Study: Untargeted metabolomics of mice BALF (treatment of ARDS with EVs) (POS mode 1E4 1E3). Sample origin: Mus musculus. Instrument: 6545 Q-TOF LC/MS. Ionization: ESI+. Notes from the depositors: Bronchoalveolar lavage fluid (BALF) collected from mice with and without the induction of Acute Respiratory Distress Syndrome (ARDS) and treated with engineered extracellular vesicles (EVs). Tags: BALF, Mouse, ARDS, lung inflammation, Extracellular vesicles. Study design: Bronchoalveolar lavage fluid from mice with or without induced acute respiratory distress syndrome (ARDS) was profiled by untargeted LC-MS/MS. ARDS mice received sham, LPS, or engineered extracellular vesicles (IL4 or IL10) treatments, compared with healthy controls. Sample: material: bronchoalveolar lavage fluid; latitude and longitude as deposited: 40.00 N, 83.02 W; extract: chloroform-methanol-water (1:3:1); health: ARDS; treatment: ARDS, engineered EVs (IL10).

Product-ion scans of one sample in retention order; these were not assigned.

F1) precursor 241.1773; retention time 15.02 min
'81.0308' '0.24'
'139.0702' '0.05'
'165.1238' '0.02'
'165.1627' '0.01'
'168.1117' '0.03'
'173.1500' '0.02'
'183.1350' '0.14'
'208.9415' '0.01'
'209.1142' '0.01'
'218.0149' '0.01'
'241.1767' '1.00'

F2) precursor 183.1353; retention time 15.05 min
'55.0541' '1.00'
'68.9958' '0.74'
'85.0636' '0.62'
'108.9600' '0.56'
'109.9656' '0.10'
'118.9939' '0.60'
'122.9826' '0.53'
'125.1086' '0.49'
'132.9826' '0.57'
'133.0264' '0.21'
'133.1017' '0.41'
'134.9929' '0.04'
'136.9273' '0.34'
'150.9642' '0.31'
'150.9912' '0.45'
'155.1002' '0.57'
'168.9723' '0.23'
'183.1389' '0.48'

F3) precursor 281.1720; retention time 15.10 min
'125.1289' '0.05'
'135.0811' '0.05'
'162.1146' '0.01'
'230.9219' '0.01'
'242.9675' '0.01'
'244.9703' '0.02'
'244.9919' '0.01'
'248.9160' '0.04'
'248.9535' '0.04'
'249.0507' '0.01'
'249.7714' '0.01'
'263.2012' '0.02'
'263.2308' '0.04'
'281.1716' '1.00'

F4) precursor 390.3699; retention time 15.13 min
'71.0864' '0.02'
'80.0473' '0.01'
'113.1306' '0.01'
'149.0222' '0.02'
'279.1618' '0.01'
'325.9316' '0.02'
'326.2033' '0.01'
'327.2228' '0.01'
'328.2082' '0.01'
'345.2240' '0.01'
'354.2645' '0.01'
'357.1087' '0.01'
'357.6519' '0.02'
'357.9700' '0.01'
'358.8705' '0.01'
'373.2668' '0.02'
'380.6574' '0.02'
'390.3697' '1.00'

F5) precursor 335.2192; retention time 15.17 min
'57.0707' '0.05'
'107.0450' '0.11'
'143.1054' '0.09'
'151.0938' '0.07'
'159.1132' '0.04'
'227.8954' '0.04'
'227.9219' '0.03'
'239.1328' '0.06'
'245.9922' '0.06'
'255.9081' '0.03'
'260.8518' '0.03'
'287.1270' '0.05'
'297.2243' '0.05'
'303.1567' '0.04'
'317.1393' '0.06'
'318.6638' '0.05'
'331.1205' '0.04'
'335.2174' '1.00'

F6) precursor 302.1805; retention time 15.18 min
'71.0843' '0.09'
'74.0551' '0.09'
'80.9472' '0.03'
'113.1297' '0.13'
'121.0131' '0.06'
'133.0865' '0.08'
'175.0234' '0.04'
'179.1037' '0.04'
'214.1088' '0.07'
'232.9438' '0.03'
'242.2487' '0.08'
'252.9088' '0.11'
'253.0256' '0.03'
'256.2621' '0.15'
'275.3200' '0.04'
'284.2652' '0.02'
'284.2892' '0.09'
'302.1786' '1.00'

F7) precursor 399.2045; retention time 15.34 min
'58.0740' '0.30'
'95.0833' '0.14'
'109.0973' '0.08'
'121.0267' '0.09'
'143.0188' '0.34'
'159.1905' '0.09'
'161.0280' '1.00'
'163.0740' '0.14'
'205.0038' '0.11'
'255.1424' '0.13'
'261.1897' '0.11'
'280.2216' '0.10'
'313.1716' '0.11'
'331.1875' '0.07'
'335.1510' '0.69'
'353.1203' '0.09'
'367.1812' '0.17'
'381.3563' '0.09'

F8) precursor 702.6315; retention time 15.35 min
'92.0563' '0.03'
'332.3305' '0.80'
'333.3343' '1.00'
'334.3377' '0.17'

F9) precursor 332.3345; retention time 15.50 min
'58.0650' '0.06'
'91.0541' '0.15'
'240.2686' '0.19'
'332.3318' '1.00'

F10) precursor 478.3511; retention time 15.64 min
'57.0708' '0.03'
'149.0224' '0.17'
'249.1085' '0.06'
'256.2626' '1.00'
'478.3500' '0.36'

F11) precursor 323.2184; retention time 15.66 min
'125.0992' '0.03'
'259.0351' '0.01'
'263.1468' '0.01'
'263.1963' '0.02'
'265.2149' '0.03'
'291.1082' '0.02'
'291.1447' '0.03'
'291.1937' '0.17'
'291.9214' '0.01'
'292.1058' '0.01'
'293.9627' '0.01'
'304.9224' '0.01'
'305.8901' '0.02'
'323.2185' '1.00'

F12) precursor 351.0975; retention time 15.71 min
'90.9749' '0.64'
'91.0528' '0.28'
'109.0969' '0.68'
'113.0965' '0.74'
'119.0643' '0.27'
'125.0915' '0.33'
'150.1335' '0.41'
'153.0509' '0.43'
'210.9120' '0.20'
'223.1015' '0.48'
'233.1356' '1.00'
'254.8692' '0.30'
'260.2075' '0.55'
'287.0738' '0.25'
'293.2472' '0.24'
'318.9424' '0.30'
'319.2146' '0.27'
'333.2018' '0.53'

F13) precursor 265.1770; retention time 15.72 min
'58.0645' '0.29'
'84.9607' '1.00'
'85.0621' '0.46'
'125.0931' '0.12'
'128.1393' '0.16'
'134.9408' '0.43'
'153.0028' '0.42'
'158.9928' '0.32'
'167.0858' '0.35'
'182.9321' '0.58'
'192.9334' '0.63'
'192.9607' '0.10'
'198.8647' '0.50'
'203.1803' '0.34'
'223.0634' '0.09'
'232.9399' '0.30'
'233.1465' '0.26'
'247.2001' '0.15'

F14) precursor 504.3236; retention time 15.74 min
'58.0418' '0.11'
'83.0486' '0.05'
'86.0941' '0.05'
'89.0569' '0.09'
'97.0636' '0.06'
'111.0368' '0.04'
'131.0683' '0.05'
'263.0404' '0.08'
'319.1049' '0.10'
'371.2736' '0.06'
'375.1701' '1.00'
'376.1791' '0.05'
'405.8294' '0.11'
'431.2353' '0.97'
'445.2615' '0.06'
'486.2626' '0.04'
'486.3320' '0.06'
'487.2939' '0.44'

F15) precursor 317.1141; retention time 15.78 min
'75.0434' '0.90'
'95.0809' '0.25'
'105.0705' '0.55'
'119.0831' '0.35'
'155.0259' '0.54'
'177.0489' '0.93'
'206.8994' '0.48'
'239.1321' '0.07'
'252.9925' '0.82'
'264.9748' '0.74'
'271.2079' '1.00'
'271.2361' '0.31'
'285.1652' '0.74'
'286.0790' '0.17'
'299.1263' '0.29'
'299.2288' '0.32'
'302.1984' '0.20'
'317.1143' '0.48'

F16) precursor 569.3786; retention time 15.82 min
'163.0719' '0.11'
'202.0785' '0.05'
'290.0307' '0.03'
'291.1532' '0.14'
'291.2285' '1.00'
'292.7654' '0.05'
'301.1392' '0.39'
'477.1330' '0.07'
'493.3590' '0.04'
'528.1007' '0.05'
'537.0728' '0.05'
'537.1255' '0.04'
'537.2568' '0.18'
'549.6101' '0.06'
'550.6864' '0.05'
'561.0689' '0.07'

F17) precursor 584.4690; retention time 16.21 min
'108.0793' '0.02'
'133.0883' '0.01'
'303.2201' '0.01'
'304.2235' '0.01'
'371.2267' '0.01'
'379.2076' '0.01'
'503.6024' '0.01'
'519.0247' '0.04'
'549.4788' '0.02'
'552.1325' '0.02'
'552.3098' '0.01'
'553.1795' '0.02'
'560.7839' '0.01'
'567.0458' '0.02'
'567.3755' '0.01'
'576.1586' '0.01'
'579.3264' '0.03'
'584.4673' '1.00'

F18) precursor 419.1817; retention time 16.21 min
'71.0843' '0.07'
'73.0645' '0.07'
'111.1133' '0.06'
'119.0530' '0.10'
'121.0436' '0.02'
'131.0504' '0.12'
'148.0803' '0.05'
'149.0806' '0.03'
'151.0383' '0.06'
'185.0119' '0.05'
'253.1282' '0.06'
'325.1596' '0.04'
'361.2659' '0.05'
'367.2674' '0.04'
'383.3636' '0.02'
'387.2118' '0.03'
'387.3601' '0.03'
'419.1838' '1.00'

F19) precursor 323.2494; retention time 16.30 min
'238.0096' '0.05'
'267.2567' '0.10'
'290.9250' '0.08'
'291.1934' '1.00'
'305.1757' '0.10'
'305.2119' '0.24'
'305.2415' '0.07'
'308.0439' '0.08'
'318.1148' '0.25'

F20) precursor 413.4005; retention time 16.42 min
'126.8325' '0.03'
'217.9480' '0.01'
'349.1952' '0.03'
'368.3819' '0.03'
'380.9978' '0.01'
'381.1339' '0.01'
'381.2179' '0.08'
'381.3378' '0.01'
'382.2151' '0.02'
'382.2473' '0.01'
'395.1894' '0.02'
'395.3993' '0.03'
'397.2652' '0.01'
'399.2216' '0.02'
'413.3959' '1.00'

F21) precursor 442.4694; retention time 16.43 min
'57.0691' '0.05'
'58.0638' '0.08'
'61.0096' '0.05'
'77.0038' '0.04'
'101.0417' '0.04'
'115.0564' '0.05'
'115.0723' '0.07'
'130.1597' '0.07'
'242.2860' '0.05'
'294.2412' '0.06'
'321.2068' '0.05'
'322.2113' '0.13'
'354.2052' '0.04'
'393.0126' '0.12'
'394.0180' '0.05'
'397.4138' '1.00'
'398.4134' '0.04'
'424.4322' '0.17'

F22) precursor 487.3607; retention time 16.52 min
'230.2318' '0.03'
'258.2423' '0.02'
'259.2451' '0.02'
'343.2466' '0.32'
'343.2968' '0.01'
'357.2625' '0.33'
'357.3085' '0.04'
'358.2674' '0.01'
'431.2356' '0.01'
'453.3308' '0.02'
'455.1792' '0.01'
'455.2557' '0.03'
'455.3064' '0.03'
'466.2330' '0.02'
'469.3494' '0.34'
'471.3799' '0.01'
'471.8778' '0.03'
'487.3595' '1.00'

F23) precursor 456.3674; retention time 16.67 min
'60.0790' '0.03'
'142.1210' '0.03'
'185.1169' '0.01'
'220.1371' '0.03'
'253.0981' '0.01'
'392.2040' '0.01'
'392.8082' '0.01'
'397.4101' '0.01'
'412.2820' '0.01'
'424.3288' '0.02'
'425.1266' '0.02'
'425.1669' '0.01'
'438.3894' '0.01'
'439.4074' '0.01'
'456.3665' '1.00'

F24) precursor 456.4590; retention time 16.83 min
'142.1220' '0.01'
'228.2314' '0.01'
'290.1500' '0.01'
'373.3392' '0.01'
'397.4173' '0.05'
'424.2926' '0.01'
'452.6577' '0.03'
'456.4587' '1.00'

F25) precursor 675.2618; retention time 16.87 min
'59.0474' '0.02'
'69.0672' '0.03'
'95.0864' '0.03'
'113.1302' '0.04'
'130.1240' '0.02'
'184.0723' '0.02'
'227.0976' '0.02'
'240.2267' '0.04'
'279.1934' '0.02'
'310.1723' '0.03'
'320.3033' '0.04'
'338.3391' '0.10'
'340.3564' '0.12'
'385.1759' '0.02'
'397.4090' '0.02'
'407.1387' '0.07'
'419.3977' '0.04'
'675.2618' '1.00'

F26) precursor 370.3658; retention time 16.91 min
'60.0778' '0.07'
'132.1020' '0.03'
'227.1270' '0.02'
'247.2388' '0.02'
'266.9941' '0.02'
'321.0290' '0.07'
'322.0329' '0.02'
'338.1481' '0.02'
'338.2609' '0.02'
'339.1169' '0.01'
'339.1995' '0.01'
'343.3215' '0.01'
'349.9199' '0.02'
'352.3108' '0.03'
'352.3565' '0.02'
'353.2663' '0.04'
'368.7862' '0.01'
'370.3678' '1.00'

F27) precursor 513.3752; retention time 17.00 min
'57.0685' '1.00'
'81.0688' '0.42'
'83.0833' '0.17'
'89.0563' '0.12'
'161.0977' '0.25'
'196.0445' '0.19'
'210.1167' '0.53'
'229.0470' '0.28'
'272.1357' '0.38'
'290.1795' '0.21'
'338.3378' '0.12'
'342.8387' '0.09'
'357.2617' '0.13'
'372.2754' '0.09'
'395.2862' '0.12'
'481.3313' '0.09'
'483.3578' '0.26'
'513.3777' '0.34'

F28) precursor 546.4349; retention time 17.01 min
'60.0790' '0.03'
'86.0971' '0.09'
'104.1066' '0.79'
'146.9818' '0.11'
'487.2774' '1.00'

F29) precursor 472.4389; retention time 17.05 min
'57.0692' '0.47'
'58.0622' '0.48'
'98.0947' '0.42'
'119.0488' '0.75'
'129.1283' '0.64'
'137.1300' '0.85'
'146.0366' '0.56'
'182.0546' '0.47'
'202.1639' '0.44'
'299.2762' '0.56'
'304.1529' '0.63'
'305.2095' '0.37'
'319.1530' '0.50'
'327.1944' '0.35'
'363.1716' '0.40'
'408.3083' '0.48'
'416.3631' '0.39'
'454.4438' '1.00'

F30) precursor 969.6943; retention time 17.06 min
'357.2559' '0.03'
'360.3038' '0.03'
'400.3970' '0.03'
'469.3284' '1.00'
'470.3281' '0.04'
'495.3713' '0.03'
'523.2648' '0.14'
'523.3594' '0.85'
'524.3591' '0.06'

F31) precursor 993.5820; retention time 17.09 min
'507.2688' '1.00'
'508.2738' '0.43'
'509.2762' '0.19'
'750.9379' '0.04'
'991.2114' '0.04'

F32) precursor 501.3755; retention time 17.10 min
'133.1019' '0.03'
'189.1118' '0.03'
'337.2028' '0.03'
'353.1956' '0.06'
'357.2628' '0.19'
'483.3667' '0.07'
'485.2883' '1.00'
'501.3753' '0.24'

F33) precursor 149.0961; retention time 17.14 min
'72.9874' '0.10'
'79.0550' '0.14'
'84.9599' '1.00'
'91.0526' '0.04'
'93.0656' '0.05'
'121.0275' '0.05'
'149.0966' '0.04'

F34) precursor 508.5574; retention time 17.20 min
'55.0545' '0.01'
'67.0549' '0.01'
'71.0864' '0.02'
'86.0941' '0.01'
'203.1769' '0.01'
'337.2089' '0.01'
'358.3504' '0.01'
'359.1834' '0.02'
'490.3788' '0.02'
'490.9586' '0.01'
'491.4041' '0.03'
'508.5555' '1.00'

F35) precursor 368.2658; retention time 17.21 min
'57.0690' '0.05'
'136.1199' '0.03'
'147.1167' '0.03'
'161.1292' '0.05'
'162.1371' '0.03'
'189.1280' '0.10'
'190.1317' '0.10'
'191.1307' '0.05'
'311.2012' '0.22'
'312.2019' '1.00'
'368.2649' '0.20'

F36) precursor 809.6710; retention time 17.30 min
'363.3342' '0.03'
'468.4517' '0.01'
'469.3292' '0.28'
'496.2519' '0.01'
'527.3727' '0.01'
'543.3201' '0.01'
'546.3452' '0.01'
'663.4328' '0.01'
'665.4576' '0.01'
'761.3824' '0.04'
'761.7058' '0.02'
'763.4341' '0.02'
'792.5504' '0.02'
'809.6708' '1.00'

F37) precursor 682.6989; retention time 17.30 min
'74.0965' '0.03'
'81.0687' '0.04'
'89.0603' '0.05'
'130.1581' '0.26'
'141.0882' '0.03'
'156.1385' '0.07'
'184.0713' '0.04'
'341.3521' '0.94'
'342.3539' '1.00'

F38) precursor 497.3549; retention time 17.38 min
'184.0708' '1.00'
'185.0692' '0.44'
'203.1919' '0.88'
'244.8154' '0.56'
'298.1593' '0.32'
'370.2157' '0.25'
'433.1369' '0.26'
'457.8175' '0.33'
'465.4171' '0.24'
'466.4455' '0.34'
'469.2279' '0.46'
'491.2802' '0.93'

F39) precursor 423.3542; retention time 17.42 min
'74.0945' '0.03'
'83.0596' '0.04'
'115.0558' '0.01'
'184.1681' '0.01'
'367.3338' '0.04'
'406.7692' '0.02'
'423.3529' '1.00'

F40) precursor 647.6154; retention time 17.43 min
'307.2688' '0.11'
'342.2034' '0.01'
'363.3337' '0.13'
'456.3305' '0.01'
'486.3019' '0.01'
'612.4135' '0.01'
'614.3152' '0.01'
'615.3921' '0.01'
'616.3841' '0.01'
'617.3624' '0.01'
'629.2858' '0.02'
'630.4097' '0.01'
'631.3921' '0.01'
'631.7571' '0.02'
'643.6752' '0.01'
'647.6158' '1.00'

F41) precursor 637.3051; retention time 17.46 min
'83.0482' '0.03'
'297.2377' '0.05'
'337.0238' '0.04'
'393.0856' '0.06'
'469.1158' '0.03'
'525.1792' '0.19'
'581.2403' '1.00'
'582.2459' '0.07'
'637.3022' '0.32'

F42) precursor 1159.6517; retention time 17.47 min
'496.3363' '0.01'
'522.6086' '0.01'
'523.3589' '0.12'
'524.3580' '0.01'
'659.2822' '0.08'
'689.4343' '0.01'
'1030.3989' '0.01'
'1151.1045' '0.02'
'1159.6522' '1.00'

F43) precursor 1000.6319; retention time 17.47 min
'363.3314' '0.24'
'363.3779' '0.04'
'364.3342' '0.09'
'659.2844' '0.50'
'660.2880' '1.00'

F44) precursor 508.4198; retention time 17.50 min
'71.0862' '0.42'
'78.9830' '0.34'
'97.0264' '0.27'
'104.1051' '0.23'
'105.1086' '0.21'
'142.0148' '0.24'
'184.0717' '1.00'
'194.0362' '0.25'
'210.9774' '0.29'
'266.9958' '0.23'
'284.2812' '0.24'
'315.0896' '0.29'
'339.3420' '0.87'
'358.3582' '0.36'
'370.3230' '0.25'
'371.2704' '0.31'
'478.3210' '0.24'
'508.4185' '0.30'

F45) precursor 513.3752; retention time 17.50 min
'89.0587' '0.28'
'97.1027' '0.34'
'114.0102' '0.24'
'133.0834' '0.22'
'134.0863' '0.22'
'153.0885' '0.41'
'172.9134' '0.13'
'177.1102' '0.26'
'178.1104' '0.11'
'187.0078' '0.38'
'237.1154' '0.27'
'241.1032' '0.22'
'376.8857' '0.15'
'477.3112' '0.27'
'478.3267' '0.12'
'481.2645' '0.09'
'495.4720' '0.19'
'513.3734' '1.00'

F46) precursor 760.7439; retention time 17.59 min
'239.1444' '0.05'
'363.3339' '0.93'
'364.3368' '0.75'
'373.1700' '0.05'
'391.3664' '0.05'
'392.3674' '0.09'
'392.3967' '0.05'
'419.3959' '0.77'
'420.4001' '1.00'
'421.4006' '0.05'

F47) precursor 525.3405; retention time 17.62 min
'104.1048' '0.07'
'184.0732' '1.00'
'185.0763' '0.23'
'400.3968' '0.04'

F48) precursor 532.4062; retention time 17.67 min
'57.0692' '0.50'
'83.0488' '0.03'
'99.1151' '0.09'
'127.1101' '0.03'
'245.1718' '0.08'
'371.2780' '1.00'
'497.3825' '0.07'

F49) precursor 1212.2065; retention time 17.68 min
'419.3965' '0.04'
'815.8001' '0.50'
'816.7951' '0.03'
'816.9333' '0.02'
'1212.2072' '1.00'

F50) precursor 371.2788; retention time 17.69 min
'57.0692' '1.00'
'71.0837' '0.06'
'83.0499' '0.26'
'99.1173' '0.14'
'113.0777' '0.06'
'121.0992' '0.04'
'127.1131' '0.15'
'158.1905' '0.17'
'159.1937' '0.28'
'160.1964' '0.10'
'186.2221' '0.16'
'187.2250' '0.27'
'188.2263' '0.04'
'307.2482' '0.09'
'371.2803' '0.41'

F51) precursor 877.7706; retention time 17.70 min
'481.3659' '1.00'
'482.3606' '0.03'
'537.3696' '0.10'
'608.1841' '0.03'
'846.4213' '0.04'
'877.7717' '0.63'

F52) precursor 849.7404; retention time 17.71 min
'84.9567' '0.05'
'104.1058' '0.06'
'119.0865' '0.04'
'240.1602' '0.04'
'397.4106' '0.14'
'435.3537' '0.05'
'436.3660' '0.05'
'453.3335' '0.93'
'453.4754' '0.07'
'465.8410' '0.04'
'479.3196' '0.04'
'481.3651' '1.00'
'537.3746' '0.04'
'550.9091' '0.04'
'621.5540' '0.03'
'651.8973' '0.03'
'803.7249' '0.04'
'849.7411' '0.96'

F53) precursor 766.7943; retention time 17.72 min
'186.2208' '0.08'
'369.3829' '1.00'
'370.3864' '0.82'
'397.4146' '0.85'
'398.4180' '0.90'
'399.4215' '0.03'

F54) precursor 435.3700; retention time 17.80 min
'57.0709' '0.59'
'58.0417' '0.27'
'91.0518' '0.37'
'132.0852' '0.25'
'137.0187' '0.52'
'153.1072' '0.34'
'176.0711' '0.23'
'181.0837' '0.30'
'219.0748' '0.61'
'262.0831' '0.33'
'310.0814' '0.39'
'327.6522' '0.21'
'339.1055' '0.28'
'339.1949' '1.00'
'342.1248' '0.27'
'387.8185' '0.39'
'389.3432' '0.15'
'403.0824' '0.17'

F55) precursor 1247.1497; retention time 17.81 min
'87.0430' '0.04'
'230.1084' '0.06'
'355.1668' '0.05'
'407.2415' '0.06'
'433.2201' '0.05'
'453.3369' '0.18'
'454.3423' '0.04'
'481.3649' '0.24'
'482.3688' '0.21'
'732.4051' '0.05'
'817.4646' '0.05'
'849.7387' '0.53'
'850.7405' '1.00'
'851.7559' '0.09'
'877.7730' '0.24'
'878.7740' '0.71'
'879.7728' '0.06'
'1237.4889' '0.10'

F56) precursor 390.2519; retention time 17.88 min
'83.0825' '0.04'
'110.1010' '0.04'
'131.0823' '0.03'
'145.1207' '0.06'
'187.0511' '0.06'
'200.1166' '0.35'
'204.8885' '0.13'
'213.1257' '0.12'
'228.1402' '0.05'
'293.2964' '0.03'
'299.0152' '0.03'
'308.2489' '0.06'
'308.8649' '0.06'
'324.1384' '0.04'
'364.1172' '0.03'
'375.2252' '0.14'
'383.1729' '0.04'
'390.2524' '1.00'

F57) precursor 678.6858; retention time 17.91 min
'235.1277' '0.03'
'313.3207' '0.03'
'369.3830' '0.72'
'370.3889' '0.03'
'639.8908' '0.05'
'647.0151' '0.04'
'647.3482' '0.02'
'665.9811' '0.03'
'673.9346' '0.05'
'674.2366' '0.05'
'674.9553' '0.05'
'675.2144' '0.03'
'675.3455' '0.06'
'676.8095' '0.06'
'676.9966' '0.05'
'677.0794' '0.06'
'678.6844' '1.00'

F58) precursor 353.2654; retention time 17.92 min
'57.0697' '0.33'
'68.9836' '0.18'
'71.0837' '0.48'
'81.0653' '0.63'
'97.1037' '0.49'
'110.1006' '0.17'
'167.0540' '0.27'
'169.1046' '0.25'
'212.9253' '0.27'
'260.9584' '0.15'
'272.8579' '0.34'
'272.9890' '0.65'
'321.1451' '0.25'
'321.1680' '0.57'
'321.2114' '1.00'
'323.2267' '0.27'
'335.3122' '0.23'
'353.2626' '0.98'

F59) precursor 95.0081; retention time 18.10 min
'64.9978' '0.23'
'65.0226' '0.01'
'85.9920' '0.15'
'92.9943' '0.09'
'95.0087' '1.00'

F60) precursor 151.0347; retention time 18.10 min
'84.9601' '0.11'
'86.9543' '0.09'
'103.0106' '0.07'
'111.1238' '0.02'
'115.0082' '0.04'
'116.9878' '0.04'
'118.9843' '0.32'
'119.0146' '0.03'
'120.9887' '0.03'
'121.0092' '0.02'
'132.9698' '0.04'
'133.0239' '0.52'
'134.9446' '0.05'
'151.0337' '1.00'
